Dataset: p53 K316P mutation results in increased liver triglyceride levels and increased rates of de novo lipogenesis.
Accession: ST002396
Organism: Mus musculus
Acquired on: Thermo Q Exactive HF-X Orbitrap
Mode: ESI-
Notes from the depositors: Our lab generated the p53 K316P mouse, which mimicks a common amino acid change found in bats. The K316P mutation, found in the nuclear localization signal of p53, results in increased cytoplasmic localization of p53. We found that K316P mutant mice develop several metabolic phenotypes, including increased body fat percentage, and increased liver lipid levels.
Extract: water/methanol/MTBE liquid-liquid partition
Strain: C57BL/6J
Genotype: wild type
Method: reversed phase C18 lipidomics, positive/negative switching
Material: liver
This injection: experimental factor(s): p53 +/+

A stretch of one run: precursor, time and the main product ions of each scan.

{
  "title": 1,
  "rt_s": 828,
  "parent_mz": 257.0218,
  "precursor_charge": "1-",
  "peak_list": [[221.8419,100],[213.0142,69],[219.8453,46],[216.9908,34],[220.8455,28],[217.9325,15],[228.9894,14],[217.9572,13],[217.0108,10],[236.9964,9],[140.9958,9],[209.0025,7],[107.1169,7],[101.9198,6]]
}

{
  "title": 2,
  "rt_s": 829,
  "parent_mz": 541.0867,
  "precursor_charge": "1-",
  "peak_list": [[497.0968,100],[213.0145,72],[195.0242,9],[257.0056,6],[61.0192,6],[514.4797,3],[75.9188,3]]
}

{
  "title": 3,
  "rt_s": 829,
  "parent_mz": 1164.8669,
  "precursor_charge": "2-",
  "peak_list": [[279.2329,100],[281.2484,81],[255.2343,15],[280.2368,13],[706.2917,13],[253.2186,11],[913.8561,11],[825.3138,11],[881.6646,11],[205.5867,10],[548.7982,10],[348.8015,9]]
}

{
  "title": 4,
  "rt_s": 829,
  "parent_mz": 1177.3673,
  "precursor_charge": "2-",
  "peak_list": [[281.2489,100],[279.2332,96],[280.2374,12],[415.2276,11],[282.2525,10],[218.5073,10],[417.2440,7],[255.2357,5],[1504.4169,4],[253.2175,4],[437.8816,4],[174.9420,4],[438.2426,3],[252.5305,3]]
}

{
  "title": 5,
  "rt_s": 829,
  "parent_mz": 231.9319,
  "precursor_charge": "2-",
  "peak_list": [[175.9414,100],[99.9247,100],[115.9197,71],[116.9276,57],[187.9418,54],[186.9335,44],[143.9513,38],[100.9323,33],[142.9433,31],[144.9231,30],[129.9356,27],[84.9375,23],[157.9300,12],[218.9242,11],[147.9469,8],[113.9408,7],[85.9457,7],[141.9356,7]]
}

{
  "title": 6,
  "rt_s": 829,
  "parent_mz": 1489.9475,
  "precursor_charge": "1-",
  "peak_list": [[279.2331,100],[281.2484,55],[152.9949,30],[302.1861,19],[415.2259,18],[388.0675,10],[871.4293,9],[684.7294,8],[235.1701,7],[1078.1472,7],[107.9321,7]]
}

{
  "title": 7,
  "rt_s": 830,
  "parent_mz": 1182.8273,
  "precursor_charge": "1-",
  "peak_list": [[202.7950,100],[197.1295,92],[758.0102,91],[339.8502,89],[781.6442,86],[351.2396,84],[274.9344,76],[98.0818,71]]
}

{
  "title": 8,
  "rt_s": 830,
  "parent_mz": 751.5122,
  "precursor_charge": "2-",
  "peak_list": [[307.2646,100],[279.2330,88],[152.9955,21],[308.2697,10],[302.2412,10],[280.2361,7],[935.2352,7],[710.7203,7],[1459.3086,7],[506.2540,7],[275.3997,7],[710.5810,6],[309.5170,6],[436.7605,6],[1230.7910,6],[427.0332,6],[173.0706,6],[154.7133,6]]
}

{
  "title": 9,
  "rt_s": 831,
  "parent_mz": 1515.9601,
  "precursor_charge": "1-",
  "peak_list": [[279.2321,100],[215.5966,54],[281.2480,35],[152.9956,28],[307.2667,19],[255.2335,15],[415.2273,12],[302.1953,11],[929.1489,10],[788.4529,10],[117.7690,9]]
}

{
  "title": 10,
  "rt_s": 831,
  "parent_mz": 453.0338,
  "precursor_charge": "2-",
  "peak_list": [[453.0347,100],[215.5791,51],[213.0145,45],[143.0103,27],[60.8460,13],[350.9223,9],[150.2153,8],[210.0197,8],[352.7716,8],[278.2492,7],[377.4533,7],[63.4548,7],[167.5690,7],[56.5307,6]]
}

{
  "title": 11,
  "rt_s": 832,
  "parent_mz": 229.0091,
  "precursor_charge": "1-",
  "peak_list": [[229.0091,100]]
}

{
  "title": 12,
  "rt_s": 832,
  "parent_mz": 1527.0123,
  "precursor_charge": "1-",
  "peak_list": [[279.2329,100],[307.2641,57],[152.9950,38],[280.2365,22],[710.8162,13],[308.2662,10],[882.4789,8],[481.7670,8],[881.4673,7],[168.6467,7],[222.4590,7],[307.1678,7],[161.2854,6],[256.9610,6]]
}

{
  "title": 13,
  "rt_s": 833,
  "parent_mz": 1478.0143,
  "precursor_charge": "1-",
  "peak_list": [[279.2334,100],[152.9953,41],[415.2258,22],[281.2496,20],[307.2647,16],[309.2802,9],[433.2394,7],[723.4922,4],[302.2375,4],[417.2371,4],[725.5151,3]]
}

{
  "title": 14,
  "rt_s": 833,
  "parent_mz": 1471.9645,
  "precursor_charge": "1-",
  "peak_list": [[279.2332,100],[152.9951,26],[281.2490,14],[280.2379,12],[302.2365,12],[415.2280,12],[853.4331,7],[254.9448,6],[855.4544,5],[710.0710,5],[1138.1611,4],[1464.3689,4]]
}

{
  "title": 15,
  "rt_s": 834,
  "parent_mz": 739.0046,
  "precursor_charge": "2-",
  "peak_list": [[279.2331,100],[281.2482,39],[307.2638,31],[309.2798,18],[152.9950,17],[280.2361,15],[415.2263,6],[282.2524,5],[308.2667,5],[310.2852,3]]
}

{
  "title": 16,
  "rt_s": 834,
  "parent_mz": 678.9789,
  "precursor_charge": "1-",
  "peak_list": [[166.9919,100],[314.9857,19],[678.9795,15],[61.0139,7],[235.2129,5],[156.1461,4]]
}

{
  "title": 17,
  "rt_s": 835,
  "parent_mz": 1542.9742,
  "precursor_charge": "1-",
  "peak_list": [[279.2334,100],[281.2488,62],[152.9954,33],[217.3037,30],[280.2371,25],[1474.9559,16],[282.2519,13],[415.2251,13],[176.0177,11],[254.9425,11],[733.0143,10],[229.0871,8]]
}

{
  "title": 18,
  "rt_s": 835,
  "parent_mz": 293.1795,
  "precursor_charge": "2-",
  "peak_list": [[293.1793,100],[96.9590,53],[193.1592,6],[272.9975,3],[252.9876,3],[229.0284,2],[217.2905,2],[192.1147,2]]
}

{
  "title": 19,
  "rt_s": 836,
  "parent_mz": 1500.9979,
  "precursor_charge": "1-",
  "peak_list": [[279.2330,100],[152.9950,32],[280.2365,27],[281.2490,23],[307.2642,17],[1501.0023,15],[415.2263,10],[309.2797,9],[254.9434,8],[282.2531,5],[855.4542,4],[308.2666,4],[302.2433,3],[881.4635,3],[310.2835,3]]
}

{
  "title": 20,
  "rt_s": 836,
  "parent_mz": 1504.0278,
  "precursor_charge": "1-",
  "peak_list": [[279.2330,100],[152.9950,43],[307.2642,40],[415.2258,23],[723.4965,14],[433.2366,10],[305.2494,8],[281.2480,7],[309.2794,5],[443.2562,4],[280.2373,4],[415.1672,4]]
}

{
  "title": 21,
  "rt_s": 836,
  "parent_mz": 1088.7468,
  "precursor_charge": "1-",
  "peak_list": [[197.1285,100],[155.0815,70],[143.1183,47],[186.1243,44],[1088.7449,37],[709.9666,36],[508.3480,32],[256.2015,31],[299.2071,29],[163.8905,26],[197.7892,24],[428.9647,24]]
}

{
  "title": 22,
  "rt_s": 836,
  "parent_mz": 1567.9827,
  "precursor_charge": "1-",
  "peak_list": [[279.2324,100],[152.9948,25],[281.2499,23],[307.2637,17],[1500.0066,14],[415.2255,10],[215.8459,10],[1061.7135,9],[382.2826,9],[704.4375,9],[352.5904,9],[342.3153,9],[211.9506,8],[151.3986,8],[246.3172,8]]
}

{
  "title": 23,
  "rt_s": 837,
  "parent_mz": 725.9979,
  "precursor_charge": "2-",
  "peak_list": [[279.2335,100],[281.2491,86],[152.9953,20],[280.2366,18],[282.2517,13],[255.2333,8],[415.2256,7],[307.2660,7]]
}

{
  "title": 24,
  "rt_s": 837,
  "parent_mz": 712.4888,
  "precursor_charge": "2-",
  "peak_list": [[279.2336,100],[281.2490,66],[255.2331,51],[152.9947,23],[280.2365,10],[253.2175,9],[391.2275,6],[415.2253,6],[305.2470,6],[710.2097,5],[282.2514,5],[256.2359,4],[671.8944,4],[1098.1337,3],[1417.3359,3],[1159.6901,3]]
}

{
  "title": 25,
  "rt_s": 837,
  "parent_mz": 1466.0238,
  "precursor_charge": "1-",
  "peak_list": [[279.2333,100],[152.9953,44],[281.2490,26],[415.2282,22],[295.2650,22],[433.2377,14],[128.0208,8]]
}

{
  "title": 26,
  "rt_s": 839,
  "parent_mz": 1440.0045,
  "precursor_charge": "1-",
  "peak_list": [[279.2347,100],[152.9951,62],[281.2488,44],[255.2327,25],[854.0704,24],[269.2469,23],[250.2839,22],[205.7550,21],[162.9297,21],[267.2340,21],[861.0538,20]]
}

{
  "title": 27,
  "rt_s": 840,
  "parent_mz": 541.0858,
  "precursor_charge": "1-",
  "peak_list": [[497.0956,100],[213.0143,87],[215.0776,13],[195.0227,10],[257.0032,8],[61.0092,6],[428.5183,4],[215.1104,4],[137.9436,4],[215.0388,3]]
}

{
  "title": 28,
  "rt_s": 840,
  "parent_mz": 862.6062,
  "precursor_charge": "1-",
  "peak_list": [[217.9477,100],[213.0131,42],[379.3461,40],[126.0529,34]]
}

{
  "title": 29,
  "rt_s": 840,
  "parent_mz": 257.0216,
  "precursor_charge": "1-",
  "peak_list": [[213.0143,100],[221.8421,60],[216.9895,40],[219.8451,29],[228.9888,18],[236.9968,17],[61.0083,16],[209.0026,11],[220.8438,11],[190.9919,11],[162.8886,10],[217.0100,10]]
}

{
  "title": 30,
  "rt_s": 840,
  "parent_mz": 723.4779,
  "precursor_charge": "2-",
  "peak_list": [[279.2337,100],[152.9953,14],[283.2649,9],[280.2366,6],[629.9380,4],[114.7089,3],[249.7021,3]]
}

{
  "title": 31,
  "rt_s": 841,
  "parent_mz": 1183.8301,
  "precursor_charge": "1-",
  "peak_list": [[302.1913,100],[709.1537,44],[197.1280,40],[454.2663,29],[554.4182,27],[145.1890,26]]
}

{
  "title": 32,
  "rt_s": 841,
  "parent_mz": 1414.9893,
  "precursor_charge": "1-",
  "peak_list": [[152.9952,100],[255.2341,95],[279.2350,83],[281.2504,75],[781.7652,69],[241.2172,59],[186.9354,59],[134.9473,57],[1003.1512,56],[1287.1360,53],[597.4321,47],[394.9548,47]]
}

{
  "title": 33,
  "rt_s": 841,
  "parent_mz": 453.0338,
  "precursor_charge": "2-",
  "peak_list": [[453.0355,100],[213.0137,54],[302.1902,23],[143.0100,21],[61.0121,18],[61.0088,12],[142.5453,9],[168.0359,9],[91.6739,8]]
}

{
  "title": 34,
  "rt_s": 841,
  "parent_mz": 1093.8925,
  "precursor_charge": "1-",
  "peak_list": [[279.2340,100],[674.5302,91],[145.0374,84],[97.0121,78]]
}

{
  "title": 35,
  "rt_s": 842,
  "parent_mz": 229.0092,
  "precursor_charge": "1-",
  "peak_list": [[229.0091,100]]
}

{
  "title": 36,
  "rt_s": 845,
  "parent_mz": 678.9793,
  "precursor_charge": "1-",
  "peak_list": [[166.9918,100],[314.9856,18],[61.0127,12],[678.9799,8],[65.9517,5],[225.2199,5],[517.6625,5],[221.1360,5]]
}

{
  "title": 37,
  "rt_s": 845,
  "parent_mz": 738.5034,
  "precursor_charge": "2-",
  "peak_list": [[279.2332,100],[281.2490,34],[307.2650,28],[152.9950,19],[280.2374,15],[415.2263,14],[309.2796,12],[283.2630,6],[303.2330,6],[645.2687,5],[682.4403,5],[1315.9287,5],[308.2668,5],[131.8435,5],[1021.5900,5],[183.2882,5],[219.0535,5],[687.5256,4]]
}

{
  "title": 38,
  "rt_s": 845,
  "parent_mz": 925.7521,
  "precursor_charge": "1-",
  "peak_list": [[820.6667,100],[92.0861,88],[286.8239,86],[364.9010,86]]
}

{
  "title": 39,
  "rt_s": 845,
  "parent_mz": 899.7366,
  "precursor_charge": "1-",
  "peak_list": [[302.2381,100],[708.8604,45],[78.9585,36],[294.3354,35],[786.4818,34],[625.2281,34],[157.2037,30]]
}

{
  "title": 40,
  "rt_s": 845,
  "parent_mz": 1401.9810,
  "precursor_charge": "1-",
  "peak_list": [[255.2332,100],[152.9953,51],[281.2509,45],[391.2273,28],[302.1884,24],[253.2184,20],[279.2331,19],[409.2364,15],[708.9217,11],[100.8653,9],[738.2550,9]]
}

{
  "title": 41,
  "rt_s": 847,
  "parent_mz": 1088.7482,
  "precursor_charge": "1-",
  "peak_list": [[197.1295,100],[155.0820,61],[1088.7380,56],[186.1249,47],[893.6236,36],[801.2109,31],[999.7170,31],[256.2027,30],[143.1178,29],[223.2775,29],[101.0710,27],[613.2148,27],[144.1025,27]]
}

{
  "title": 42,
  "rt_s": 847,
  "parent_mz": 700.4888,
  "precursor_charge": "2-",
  "peak_list": [[255.2335,100],[281.2490,68],[279.2336,54],[152.9950,23],[391.2283,11],[253.2186,8],[256.2375,8],[280.2359,6],[302.2398,5],[282.2512,5],[665.1393,3],[1270.5858,3]]
}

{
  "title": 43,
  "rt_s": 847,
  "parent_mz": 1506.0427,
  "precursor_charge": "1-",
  "peak_list": [[279.2321,100],[152.9955,61],[307.2641,19],[1434.7723,18],[378.8189,15],[109.8548,13],[194.8177,13]]
}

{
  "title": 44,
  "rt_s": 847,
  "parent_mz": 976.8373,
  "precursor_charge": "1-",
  "peak_list": [[217.3071,100],[164.6948,29],[246.0771,29],[67.7937,27]]
}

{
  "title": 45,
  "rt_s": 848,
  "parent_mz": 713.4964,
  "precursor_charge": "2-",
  "peak_list": [[281.2487,100],[255.2329,56],[279.2331,48],[152.9950,19],[282.2518,9],[256.2360,6],[280.2361,6],[307.2644,6],[391.2261,4],[415.2261,4],[417.2419,4]]
}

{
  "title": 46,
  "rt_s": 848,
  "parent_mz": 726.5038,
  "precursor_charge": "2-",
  "peak_list": [[281.2487,100],[279.2330,75],[255.2331,31],[307.2644,28],[152.9951,21],[282.2519,13],[280.2369,12],[415.2252,7],[309.2801,5],[283.2639,4],[417.2441,4],[256.2364,3],[391.2267,3]]
}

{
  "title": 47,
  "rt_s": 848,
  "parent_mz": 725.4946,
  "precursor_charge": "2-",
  "peak_list": [[279.2329,100],[281.2490,70],[280.2365,24],[152.9950,16],[255.2329,12],[282.2523,11],[415.2267,7],[302.1871,6],[283.2654,5],[307.2643,4],[248.6746,3],[167.7262,3],[427.0655,3],[788.6421,3]]
}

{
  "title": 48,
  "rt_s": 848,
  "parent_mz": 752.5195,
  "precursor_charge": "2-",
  "peak_list": [[279.2330,100],[307.2650,53],[309.2797,36],[152.9951,20],[302.1913,16],[280.2359,14],[756.0516,13],[1460.4177,12],[133.8471,11],[1469.0211,11],[944.8268,11],[161.9453,11],[518.4838,10],[266.0001,10],[308.2672,10],[291.1564,9]]
}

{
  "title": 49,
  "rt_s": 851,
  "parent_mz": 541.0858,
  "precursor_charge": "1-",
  "peak_list": [[497.0955,100],[213.0142,76],[61.0126,9],[257.0048,8],[497.0178,6],[195.0235,6],[213.0372,5],[214.0174,4],[427.1076,4],[256.7774,4],[97.8993,3]]
}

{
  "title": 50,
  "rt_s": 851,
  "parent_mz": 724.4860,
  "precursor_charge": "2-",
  "peak_list": [[279.2331,100],[280.2372,24],[281.2486,19],[216.6736,14],[152.9948,14],[216.6490,7],[639.6439,4],[403.7648,4],[219.2170,4],[285.7808,4]]
}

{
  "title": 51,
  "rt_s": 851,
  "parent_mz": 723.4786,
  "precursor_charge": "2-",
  "peak_list": [[279.2332,100],[152.9949,15],[283.2641,14],[280.2344,10],[1124.9219,6],[626.9066,5],[698.4745,5],[168.3271,5],[441.2985,5],[407.7209,4],[310.4842,4],[100.4359,4],[130.0923,4]]
}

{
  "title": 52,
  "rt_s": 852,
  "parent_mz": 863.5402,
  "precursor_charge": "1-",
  "peak_list": [[302.1885,100],[213.0129,85],[61.0162,60],[61.0131,33],[595.0733,32],[709.9131,32],[204.0466,28],[305.7506,25]]
}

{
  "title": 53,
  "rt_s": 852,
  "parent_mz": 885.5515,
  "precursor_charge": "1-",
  "peak_list": [[600.9626,100],[73.0315,93],[104.0932,89],[245.1553,83],[64.9873,82]]
}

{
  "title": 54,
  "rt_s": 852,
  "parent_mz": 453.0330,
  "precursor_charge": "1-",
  "peak_list": [[453.0347,100],[213.0147,55],[143.0111,30],[373.0144,10],[119.1507,8],[386.7305,8]]
}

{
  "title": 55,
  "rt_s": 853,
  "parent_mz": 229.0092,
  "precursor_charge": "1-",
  "peak_list": [[229.0091,100]]
}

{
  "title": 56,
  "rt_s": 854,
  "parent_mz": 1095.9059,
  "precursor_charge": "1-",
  "peak_list": [[78.9581,100],[255.2332,84],[168.0425,66],[779.6448,55],[302.1886,50],[705.2324,29],[283.2681,26],[347.3990,25],[633.9102,25],[236.7778,21]]
}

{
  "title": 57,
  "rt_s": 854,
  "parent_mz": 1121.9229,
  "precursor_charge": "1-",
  "peak_list": [[78.9578,100],[281.2490,92],[302.2372,74],[168.0428,55],[300.0093,35],[255.2303,32],[827.3245,31]]
}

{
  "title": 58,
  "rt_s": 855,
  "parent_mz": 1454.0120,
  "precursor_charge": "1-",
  "peak_list": [[279.2329,100],[152.9951,81],[281.2490,68],[255.2332,60],[307.2642,21],[302.2374,17],[415.2269,16],[699.4951,14],[391.2253,13],[283.2634,12],[710.1095,11],[697.4824,11],[280.2336,9],[710.2443,9],[282.2513,8],[417.2407,7],[151.8460,6],[433.2355,6]]
}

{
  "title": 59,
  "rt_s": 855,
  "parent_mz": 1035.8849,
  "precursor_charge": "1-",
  "peak_list": [[78.9578,100],[255.2322,86],[168.0420,70],[281.2462,32],[302.1875,30],[779.6456,24],[84.0804,19],[747.4952,19]]
}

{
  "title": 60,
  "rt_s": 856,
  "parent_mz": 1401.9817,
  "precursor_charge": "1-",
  "peak_list": [[255.2331,100],[152.9950,43],[281.2484,25],[279.2328,20],[391.2257,19],[673.4828,7],[671.4695,7],[409.2394,6],[1244.6171,3],[96.9689,3]]
}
